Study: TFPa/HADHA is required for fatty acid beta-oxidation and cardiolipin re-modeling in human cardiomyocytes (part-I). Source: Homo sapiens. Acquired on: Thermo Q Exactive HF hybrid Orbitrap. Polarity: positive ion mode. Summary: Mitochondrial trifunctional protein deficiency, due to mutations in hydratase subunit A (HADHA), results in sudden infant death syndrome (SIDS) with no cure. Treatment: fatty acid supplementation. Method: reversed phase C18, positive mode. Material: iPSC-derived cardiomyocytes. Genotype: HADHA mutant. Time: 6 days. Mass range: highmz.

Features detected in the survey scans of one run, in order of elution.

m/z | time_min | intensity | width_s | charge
1513.9276 | 9.20 | 2.0e5 | 9 | -
1533.9074 | 9.20 | 1.6e5 | 4 | 2
1502.4266 | 9.20 | 1.6e5 | 3 | -
1491.4370 | 9.20 | 1.2e5 | 4 | -
1531.9035 | 9.20 | 9.9e4 | 2 | -
1570.8857 | 9.20 | 9.1e4 | 7 | -
1565.4030 | 9.20 | 8.8e4 | 5 | -
1480.4390 | 9.20 | 8.7e4 | 3 | -
1511.4166 | 9.20 | 8.0e4 | 6 | -
1552.3942 | 9.20 | 6.7e4 | 4 | 1
1555.9020 | 9.20 | 6.2e4 | 4 | 2
1598.8794 | 9.20 | 6.0e4 | 3 | -
1583.8783 | 9.20 | 5.8e4 | 3 | 1
1557.4083 | 9.20 | 5.3e4 | 2 | -
1590.3936 | 9.20 | 5.1e4 | 3 | -
1608.3810 | 9.20 | 4.3e4 | 2 | -
1551.0105 | 9.20 | 4.2e4 | 5 | -
1619.3798 | 9.20 | 3.9e4 | 6 | -
1504.9334 | 9.20 | 2.9e5 | 8 | 2
1530.9290 | 9.20 | 9.2e4 | 4 | -
1513.0800 | 9.20 | 7.7e4 | 2 | 1
1544.9111 | 9.20 | 7.1e4 | 2 | -
1566.8930 | 9.20 | 6.8e4 | 4 | -
1472.4578 | 9.21 | 9.0e4 | 4 | -
1502.9191 | 9.21 | 8.6e4 | 4 | 2
1489.4237 | 9.21 | 8.2e4 | 5 | -
1470.1242 | 9.21 | 2.7e5 | 2 | -
1484.9626 | 9.21 | 2.0e5 | 7 | -
1512.4230 | 9.21 | 1.3e5 | 1 | -
1544.4117 | 9.21 | 1.2e5 | 3 | 1
1580.8958 | 9.21 | 7.8e4 | 3 | 1
1532.9369 | 9.21 | 7.8e4 | 2 | -
1528.8974 | 9.21 | 6.9e4 | 2 | -
1540.8952 | 9.21 | 6.5e4 | 5 | -
1475.1437 | 9.22 | 2.4e5 | 2 | -
1453.2079 | 9.22 | 2.3e5 | 6 | 1
1553.1160 | 9.22 | 2.2e5 | 6 | -
1474.1901 | 9.22 | 1.8e5 | 5 | 1
1790.2432 | 9.22 | 1.1e5 | 5 | -
1469.3004 | 9.22 | 1.0e5 | 6 | -
1522.9027 | 9.22 | 1.0e5 | 5 | -
1545.0499 | 9.22 | 8.9e4 | 3 | 1
1524.4168 | 9.22 | 8.5e4 | 6 | 1
1528.0139 | 9.22 | 7.2e4 | 5 | -
1540.1046 | 9.23 | 3.4e5 | 5 | 1
1555.1184 | 9.23 | 1.1e5 | 4 | -
1490.4395 | 9.23 | 1.0e5 | 3 | -
1511.0635 | 9.23 | 7.7e4 | 4 | 1
1482.9498 | 9.23 | 3.4e5 | 6 | -
1469.2350 | 9.23 | 2.7e5 | 6 | 1
1433.9812 | 9.23 | 1.2e5 | 4 | 1
1543.9080 | 9.23 | 9.5e4 | 2 | -
1430.9996 | 9.23 | 9.5e4 | 2 | -
1525.0881 | 9.23 | 6.5e4 | 4 | 3
1573.0730 | 9.23 | 3.5e4 | 5 | 3
1485.4683 | 9.24 | 2.1e5 | 7 | 1
1512.9243 | 9.24 | 3.6e5 | 7 | -
1515.4345 | 9.24 | 3.2e5 | 7 | 1
1499.0597 | 9.24 | 2.7e5 | 3 | -
1452.2040 | 9.24 | 2.6e5 | 6 | -
1548.9220 | 9.24 | 2.3e5 | 8 | -
1554.1161 | 9.24 | 2.1e5 | 6 | -
1788.2364 | 9.24 | 2.0e5 | 4 | 1
1503.9247 | 9.24 | 1.7e5 | 5 | -
1474.7615 | 9.24 | 1.7e5 | 2 | -
1523.4196 | 9.24 | 1.5e5 | 5 | -
1527.4262 | 9.24 | 9.3e4 | 4 | -
1300.9145 | 9.24 | 8.2e4 | 2 | 1
1553.4046 | 9.24 | 8.0e4 | 2 | -
1571.8837 | 9.24 | 7.9e4 | 6 | 1
1526.0878 | 9.24 | 7.5e4 | 4 | 1
1551.8990 | 9.24 | 7.3e4 | 2 | -
1453.1651 | 9.26 | 3.0e5 | 3 | -
1504.4433 | 9.26 | 2.4e5 | 7 | -
1549.4268 | 9.26 | 1.2e5 | 4 | -
1501.4416 | 9.26 | 6.9e4 | 4 | -
1526.9165 | 9.26 | 6.9e4 | 6 | 1
1436.9633 | 9.26 | 6.0e4 | 5 | -
1511.9213 | 9.27 | 3.3e5 | 7 | -
1547.4197 | 9.27 | 3.1e5 | 7 | 2
1514.9309 | 9.27 | 2.2e5 | 8 | -
1485.9702 | 9.27 | 1.6e5 | 7 | -
1585.9268 | 9.27 | 1.4e5 | 4 | -
1512.4261 | 9.27 | 1.4e5 | 3 | 1
1637.8705 | 9.27 | 1.0e5 | 7 | 1
1556.9220 | 9.27 | 1.0e5 | 4 | -
1554.9041 | 9.27 | 8.7e4 | 3 | 1
1545.4335 | 9.27 | 7.5e4 | 3 | 1
1537.4232 | 9.27 | 6.6e4 | 2 | -
1569.8825 | 9.27 | 1.0e5 | 3 | -
1588.9040 | 9.27 | 8.7e4 | 7 | -
1596.8877 | 9.27 | 8.2e4 | 6 | -
1602.3875 | 9.27 | 7.7e4 | 3 | -
1555.4093 | 9.27 | 7.1e4 | 5 | 2
1584.8828 | 9.27 | 6.5e4 | 3 | -
1593.3824 | 9.27 | 3.5e4 | 2 | -
1615.8961 | 9.28 | 9.7e4 | 5 | 1
1557.4185 | 9.28 | 8.6e4 | 5 | 1
1748.3452 | 9.28 | 8.3e4 | 3 | 1
1594.8911 | 9.28 | 7.7e4 | 5 | -
1414.9799 | 9.28 | 6.8e4 | 3 | -
1562.8920 | 9.28 | 6.1e4 | 2 | -
1499.4675 | 9.28 | 5.9e4 | 3 | -
1546.9133 | 9.28 | 1.7e5 | 4 | -
1591.8953 | 9.28 | 9.4e4 | 5 | -
1564.4019 | 9.28 | 7.5e4 | 5 | -
1605.3783 | 9.28 | 7.1e4 | 6 | 1
1648.3678 | 9.28 | 6.4e4 | 6 | 2
1565.9006 | 9.28 | 6.0e4 | 5 | -
1616.3809 | 9.28 | 5.4e4 | 6 | 2
1581.4130 | 9.28 | 5.2e4 | 2 | -
1568.4140 | 9.28 | 4.9e4 | 7 | -
1525.9160 | 9.28 | 4.8e4 | 3 | 2
1630.8497 | 9.28 | 4.8e4 | 2 | -
1508.9596 | 9.29 | 3.8e5 | 10 | 1
1576.3964 | 9.29 | 1.6e5 | 11 | 1
1634.8597 | 9.29 | 1.5e5 | 7 | 1
1586.9385 | 9.29 | 9.8e4 | 2 | -
1574.3891 | 9.29 | 8.1e4 | 2 | -
1595.3855 | 9.29 | 5.3e4 | 2 | -
1640.8790 | 9.29 | 4.8e4 | 6 | -
1610.8774 | 9.29 | 4.7e4 | 3 | -
1646.3618 | 9.29 | 4.4e4 | 1 | 2
1623.3818 | 9.29 | 4.4e4 | 5 | 2
1664.4587 | 9.29 | 2.2e5 | 4 | 1
1693.8071 | 9.29 | 6.9e4 | 2 | 1
1536.4247 | 9.29 | 6.3e4 | 5 | 2
1552.9078 | 9.29 | 6.1e4 | 4 | -
1413.9758 | 9.29 | 6.0e4 | 2 | -
1656.8530 | 9.29 | 4.8e4 | 7 | -
1597.3826 | 9.29 | 4.7e4 | 1 | 2
1632.8585 | 9.29 | 4.7e4 | 3 | -
1503.4314 | 9.29 | 3.9e4 | 4 | -
1520.4580 | 9.30 | 3.9e5 | 7 | -
1561.4322 | 9.30 | 1.6e5 | 6 | -
1590.4082 | 9.30 | 1.4e5 | 7 | -
1586.9201 | 9.30 | 1.1e5 | 6 | -
1748.3606 | 9.30 | 9.7e4 | 3 | 1
1605.8967 | 9.30 | 9.4e4 | 7 | -
1557.9184 | 9.30 | 8.6e4 | 6 | 1
1618.3851 | 9.30 | 7.4e4 | 6 | 1
1644.8876 | 9.30 | 6.5e4 | 5 | -
1566.4082 | 9.30 | 5.6e4 | 8 | 1
1539.4213 | 9.30 | 5.0e4 | 1 | -
1631.3765 | 9.30 | 4.8e4 | 1 | -
1566.9121 | 9.30 | 4.5e4 | 5 | 2
1563.4027 | 9.30 | 4.5e4 | 3 | -
1677.3445 | 9.30 | 4.4e4 | 2 | -
1751.3629 | 9.30 | 4.3e4 | 2 | -
1540.9336 | 9.30 | 4.0e4 | 3 | -
1692.4743 | 9.30 | 3.6e4 | 1 | 1
1614.3656 | 9.30 | 3.3e4 | 1 | 2
1528.4403 | 9.30 | 1.0e5 | 5 | 1
1586.3964 | 9.30 | 5.4e4 | 6 | -
1635.3594 | 9.30 | 4.2e4 | 5 | -
1501.4387 | 9.30 | 3.3e4 | 6 | -
1595.8917 | 9.31 | 8.8e4 | 8 | -
1432.0055 | 9.31 | 5.3e4 | 5 | 1
1652.8531 | 9.31 | 4.2e4 | 4 | -
1570.4223 | 9.32 | 4.2e4 | 4 | -
1581.4158 | 9.32 | 3.5e4 | 4 | -
1589.9093 | 9.32 | 1.5e5 | 7 | -
1561.9333 | 9.32 | 1.4e5 | 6 | -
1545.4652 | 9.32 | 8.7e4 | 5 | -
1587.4011 | 9.32 | 6.7e4 | 5 | -
1597.3954 | 9.32 | 5.8e4 | 2 | 1
1600.9043 | 9.32 | 5.5e4 | 6 | -
1567.9196 | 9.32 | 4.7e4 | 5 | -
1617.3764 | 9.32 | 4.2e4 | 6 | -
1723.8364 | 9.32 | 3.7e4 | 5 | -
1542.9315 | 9.32 | 3.6e4 | 3 | -
1637.3711 | 9.32 | 3.3e4 | 7 | -
1482.0282 | 9.33 | 1.3e5 | 6 | -
1695.8225 | 9.33 | 6.8e4 | 7 | 1
1645.8886 | 9.33 | 5.9e4 | 8 | -
1628.3823 | 9.33 | 3.8e4 | 5 | -
1550.9131 | 9.33 | 3.8e4 | 2 | -
1673.8334 | 9.33 | 3.5e4 | 4 | 1
1575.4175 | 9.33 | 4.3e4 | 3 | -
1749.7737 | 9.33 | 3.9e4 | 2 | 1
1521.4652 | 9.34 | 2.4e5 | 6 | 1
1530.9492 | 9.34 | 2.0e5 | 5 | 2
1589.4091 | 9.34 | 1.3e5 | 6 | -
1590.9049 | 9.34 | 1.3e5 | 7 | -
1659.8720 | 9.34 | 1.2e5 | 8 | 1
1537.9371 | 9.34 | 1.2e5 | 5 | 1
1591.4140 | 9.34 | 1.1e5 | 6 | 1
1573.4356 | 9.34 | 9.4e4 | 5 | 2
1617.8884 | 9.34 | 9.1e4 | 5 | 1
1529.9378 | 9.34 | 8.8e4 | 5 | -
1663.8838 | 9.34 | 8.5e4 | 5 | -
1717.8306 | 9.34 | 7.8e4 | 6 | 1
1692.8162 | 9.34 | 7.0e4 | 6 | -
1602.4161 | 9.34 | 7.0e4 | 5 | 1
1639.8763 | 9.34 | 6.9e4 | 8 | -
1587.9214 | 9.34 | 6.9e4 | 5 | -
1620.3906 | 9.34 | 6.9e4 | 4 | 2
1598.9016 | 9.34 | 6.8e4 | 3 | 1
1657.8580 | 9.34 | 6.6e4 | 2 | 1
1588.4009 | 9.34 | 6.4e4 | 5 | -
1721.8332 | 9.34 | 6.1e4 | 6 | 1
1649.8742 | 9.34 | 6.0e4 | 3 | 1
1562.4318 | 9.34 | 5.9e4 | 6 | -
1661.3735 | 9.34 | 5.8e4 | 4 | 2
1631.8900 | 9.34 | 5.6e4 | 5 | 2
1565.9133 | 9.34 | 5.5e4 | 2 | -
1599.4049 | 9.34 | 5.2e4 | 5 | 2
1628.9217 | 9.34 | 5.1e4 | 5 | 1
1665.8670 | 9.34 | 4.9e4 | 4 | -
1559.4215 | 9.34 | 4.9e4 | 3 | 2
1705.8404 | 9.34 | 4.9e4 | 2 | -
1780.7873 | 9.34 | 4.8e4 | 3 | -
1654.8487 | 9.34 | 4.7e4 | 6 | 1
1592.8887 | 9.34 | 4.6e4 | 3 | -
1727.8477 | 9.34 | 4.6e4 | 2 | 1
1674.8723 | 9.34 | 4.5e4 | 2 | -
1582.9096 | 9.34 | 4.3e4 | 9 | 1
1699.8403 | 9.34 | 4.1e4 | 4 | 1
1562.9338 | 9.34 | 4.0e4 | 3 | -
1713.8079 | 9.34 | 3.9e4 | 3 | 1
1580.4197 | 9.34 | 3.9e4 | 3 | -
1459.0319 | 9.34 | 3.9e4 | 5 | -
1615.3888 | 9.34 | 3.7e4 | 6 | -
1724.8298 | 9.34 | 3.7e4 | 5 | -
1745.8441 | 9.34 | 3.5e4 | 3 | 1
1680.8479 | 9.34 | 3.5e4 | 6 | -
1540.4346 | 9.34 | 3.4e4 | 6 | 2
1678.3455 | 9.34 | 3.4e4 | 4 | 2
1496.2066 | 9.34 | 3.4e4 | 3 | -
1565.1117 | 9.34 | 3.4e4 | 4 | 1
1601.9157 | 9.34 | 2.3e5 | 6 | 1
1544.4595 | 9.34 | 1.4e5 | 4 | -
1439.9966 | 9.34 | 1.1e5 | 5 | -
1649.3673 | 9.34 | 6.2e4 | 3 | 1
1647.3668 | 9.34 | 4.9e4 | 4 | -
1690.3513 | 9.34 | 4.4e4 | 3 | 1
1688.8778 | 9.34 | 4.3e4 | 3 | 1
1636.3642 | 9.34 | 4.1e4 | 5 | -
1463.9903 | 9.34 | 4.1e4 | 6 | -
1775.7830 | 9.34 | 4.0e4 | 6 | 1
1736.8101 | 9.34 | 3.9e4 | 4 | 1
1460.0110 | 9.34 | 3.9e4 | 5 | 1
1683.8587 | 9.34 | 3.8e4 | 4 | 1
1629.3810 | 9.34 | 3.8e4 | 6 | 1
1675.3698 | 9.34 | 3.6e4 | 2 | -
1703.3461 | 9.34 | 3.6e4 | 3 | 2
1675.8378 | 9.35 | 3.8e4 | 8 | 1
1586.9409 | 9.35 | 5.5e4 | 6 | -
1686.8943 | 9.35 | 4.9e4 | 3 | -
1572.9230 | 9.35 | 4.7e4 | 3 | -
1592.4250 | 9.35 | 3.6e4 | 3 | -
1523.4818 | 9.36 | 6.3e4 | 6 | -
1778.7917 | 9.36 | 4.9e4 | 6 | -
1660.3693 | 9.36 | 4.0e4 | 3 | -
1706.8288 | 9.36 | 3.8e4 | 6 | 1
1461.9792 | 9.36 | 1.0e5 | 7 | 1
1646.8753 | 9.36 | 4.3e4 | 7 | -
1664.8918 | 9.36 | 4.0e4 | 3 | -
1604.4189 | 9.36 | 3.6e4 | 4 | -
1697.8347 | 9.36 | 3.5e4 | 6 | -
1670.8908 | 9.36 | 3.4e4 | 3 | -
1546.9781 | 9.38 | 8.2e4 | 6 | -
1779.7913 | 9.38 | 4.7e4 | 7 | -
1686.8928 | 9.39 | 5.0e4 | 8 | -
1687.8953 | 9.40 | 5.3e4 | 10 | 1
1744.8495 | 9.41 | 3.6e4 | 12 | 1
1685.8911 | 9.42 | 4.2e4 | 10 | -
1569.9781 | 9.42 | 1.6e5 | 6 | 1
1688.8897 | 9.42 | 3.4e4 | 7 | 1
1526.0102 | 9.43 | 4.0e5 | 7 | 1
1505.0327 | 9.43 | 3.7e5 | 8 | 1
1547.9948 | 9.43 | 2.1e5 | 6 | 1
1629.9414 | 9.43 | 7.2e4 | 6 | 1
1470.9429 | 9.43 | 4.3e4 | 5 | -
1551.0009 | 9.44 | 3.9e4 | 5 | -
1627.9402 | 9.44 | 6.4e4 | 6 | -
1628.9424 | 9.45 | 7.9e4 | 6 | -
1445.9405 | 9.45 | 7.6e4 | 5 | 1
1469.9403 | 9.45 | 5.7e4 | 4 | -
1524.0677 | 9.45 | 5.2e4 | 7 | 1
1468.9315 | 9.46 | 5.4e4 | 4 | -
1467.9232 | 9.47 | 6.5e4 | 6 | -
1611.8514 | 9.49 | 4.7e4 | 5 | -
1494.9422 | 9.50 | 3.2e5 | 6 | -
1471.9559 | 9.50 | 3.8e5 | 3 | 1
1551.9015 | 9.50 | 1.0e5 | 6 | 1
1605.9220 | 9.50 | 8.4e4 | 2 | -
1483.4545 | 9.50 | 7.6e4 | 5 | -
1591.9082 | 9.50 | 6.5e4 | 2 | -
1612.8569 | 9.50 | 5.3e4 | 3 | 1
1752.7905 | 9.50 | 4.2e4 | 3 | -
1632.8779 | 9.50 | 4.1e4 | 2 | -
1535.4214 | 9.50 | 3.8e4 | 3 | -
1473.4616 | 9.51 | 4.2e4 | 5 | -
1419.0068 | 9.51 | 2.3e5 | 7 | -
1403.9877 | 9.51 | 8.8e4 | 6 | 1
1432.0069 | 9.51 | 5.8e4 | 5 | -
1449.0345 | 9.51 | 4.2e4 | 2 | -
1643.8862 | 9.51 | 4.2e4 | 2 | -
1678.3485 | 9.51 | 4.0e4 | 4 | -
1401.9814 | 9.51 | 2.1e5 | 7 | -
1482.9465 | 9.51 | 6.4e4 | 3 | -
1547.0671 | 9.51 | 6.4e4 | 4 | -
1610.8699 | 9.51 | 5.4e4 | 2 | -
1594.4012 | 9.51 | 4.8e4 | 8 | -
1649.8738 | 9.51 | 4.1e4 | 4 | -
1653.8407 | 9.51 | 3.8e4 | 3 | -
1763.8101 | 9.51 | 3.5e4 | 4 | -
1738.8132 | 9.51 | 3.4e4 | 2 | -
1667.3559 | 9.52 | 4.6e4 | 3 | -
1504.9369 | 9.53 | 6.2e4 | 4 | -
1623.8635 | 9.53 | 4.2e4 | 2 | -
1568.8994 | 9.53 | 3.6e4 | 4 | -
1553.4079 | 9.53 | 3.4e4 | 7 | -
1595.3867 | 9.53 | 4.0e4 | 6 | 2
1546.4319 | 9.54 | 1.3e5 | 2 | 1
1571.8891 | 9.54 | 1.2e5 | 2 | 1
1621.9060 | 9.54 | 9.8e4 | 2 | 1
1754.7903 | 9.54 | 6.7e4 | 5 | 1
1552.0202 | 9.54 | 5.2e4 | 2 | 1
1513.4332 | 9.54 | 4.8e4 | 4 | -
1704.8545 | 9.54 | 4.5e4 | 9 | 1
1613.3871 | 9.54 | 3.7e4 | 3 | -
1496.4616 | 9.54 | 3.7e5 | 4 | 1
1513.9375 | 9.54 | 3.6e5 | 3 | 1
1491.9561 | 9.54 | 3.3e5 | 3 | 1
1578.4151 | 9.54 | 3.0e5 | 3 | 2
1506.4570 | 9.54 | 2.9e5 | 2 | 2
1635.8721 | 9.54 | 2.8e5 | 4 | 1
1548.9281 | 9.54 | 2.4e5 | 5 | 2
1423.9627 | 9.54 | 2.4e5 | 8 | 1
1420.0121 | 9.54 | 2.1e5 | 2 | 1
1402.9852 | 9.54 | 2.1e5 | 7 | -
1662.8914 | 9.54 | 1.9e5 | 2 | -
1639.8841 | 9.54 | 1.9e5 | 2 | 1
1518.4525 | 9.54 | 1.7e5 | 2 | 1
1607.8956 | 9.54 | 1.7e5 | 5 | 1
1505.9373 | 9.54 | 1.6e5 | 5 | -
1455.1771 | 9.54 | 1.5e5 | 3 | -
1587.9325 | 9.54 | 1.5e5 | 2 | 1
1591.9270 | 9.54 | 1.5e5 | 8 | 1
1561.9409 | 9.54 | 1.5e5 | 3 | 1
1637.3756 | 9.54 | 1.5e5 | 1 | 2
1495.4603 | 9.54 | 1.5e5 | 7 | -
1541.1135 | 9.54 | 1.5e5 | 2 | 1
1596.8863 | 9.54 | 1.4e5 | 1 | 1
1553.9043 | 9.54 | 1.4e5 | 6 | 1
1535.9196 | 9.54 | 1.4e5 | 6 | 2
1617.9132 | 9.54 | 1.3e5 | 7 | 1
1574.8999 | 9.54 | 1.3e5 | 2 | -
1646.8966 | 9.54 | 1.3e5 | 1 | 1
1471.2502 | 9.54 | 1.3e5 | 2 | 1
1483.9524 | 9.54 | 1.2e5 | 5 | 2
1593.8875 | 9.54 | 1.2e5 | 2 | 1
1696.8308 | 9.54 | 1.2e5 | 9 | 1
1454.2193 | 9.54 | 1.1e5 | 3 | 1
1556.9227 | 9.54 | 1.1e5 | 3 | 1
1575.4079 | 9.54 | 1.1e5 | 1 | 1
1606.9304 | 9.54 | 1.1e5 | 9 | -
1514.4413 | 9.54 | 1.0e5 | 3 | 2
1472.4556 | 9.54 | 1.0e5 | 5 | -
1476.2044 | 9.54 | 9.9e4 | 3 | 1
1564.8953 | 9.54 | 9.7e4 | 3 | 2
1530.0388 | 9.54 | 9.6e4 | 2 | 1
1657.8560 | 9.54 | 9.2e4 | 2 | 1
1524.4168 | 9.54 | 9.1e4 | 2 | 1
1721.8485 | 9.54 | 9.1e4 | 10 | -
1555.1313 | 9.54 | 8.8e4 | 2 | 1
1667.8586 | 9.54 | 8.5e4 | 2 | -
1557.4200 | 9.54 | 8.4e4 | 2 | 2
1529.9230 | 9.54 | 8.0e4 | 3 | 1
1482.4570 | 9.54 | 7.9e4 | 2 | -
1692.8383 | 9.54 | 7.8e4 | 2 | 1
1593.4182 | 9.54 | 7.8e4 | 4 | -
1604.3860 | 9.54 | 7.7e4 | 1 | 1
1675.8455 | 9.54 | 7.7e4 | 2 | 1
1587.4045 | 9.54 | 7.7e4 | 1 | 1
1503.4447 | 9.54 | 7.5e4 | 2 | 1
1629.8491 | 9.54 | 7.4e4 | 2 | 1
1617.3909 | 9.54 | 7.1e4 | 3 | -
1489.9301 | 9.54 | 6.8e4 | 2 | -
1548.0800 | 9.54 | 6.8e4 | 3 | 1
1645.9037 | 9.54 | 6.7e4 | 7 | -
1622.3981 | 9.54 | 6.7e4 | 2 | 1
1554.4175 | 9.54 | 6.6e4 | 2 | 2
1613.8657 | 9.54 | 6.4e4 | 2 | 1
1602.9111 | 9.54 | 6.3e4 | 5 | -
1668.3506 | 9.54 | 6.2e4 | 2 | 1
1633.3751 | 9.54 | 6.2e4 | 3 | -
1474.4728 | 9.54 | 6.2e4 | 2 | 1
1723.8405 | 9.54 | 6.1e4 | 3 | -
1583.4016 | 9.54 | 6.0e4 | 3 | 2
1597.4001 | 9.54 | 6.0e4 | 4 | 2
1544.4183 | 9.54 | 5.7e4 | 2 | -
1695.3298 | 9.54 | 5.7e4 | 4 | 2
1611.8709 | 9.54 | 5.5e4 | 4 | 1
1492.4468 | 9.54 | 5.5e4 | 6 | 1
1684.8491 | 9.54 | 5.4e4 | 3 | -
1682.8463 | 9.54 | 5.3e4 | 2 | -
1739.8166 | 9.54 | 5.2e4 | 4 | -
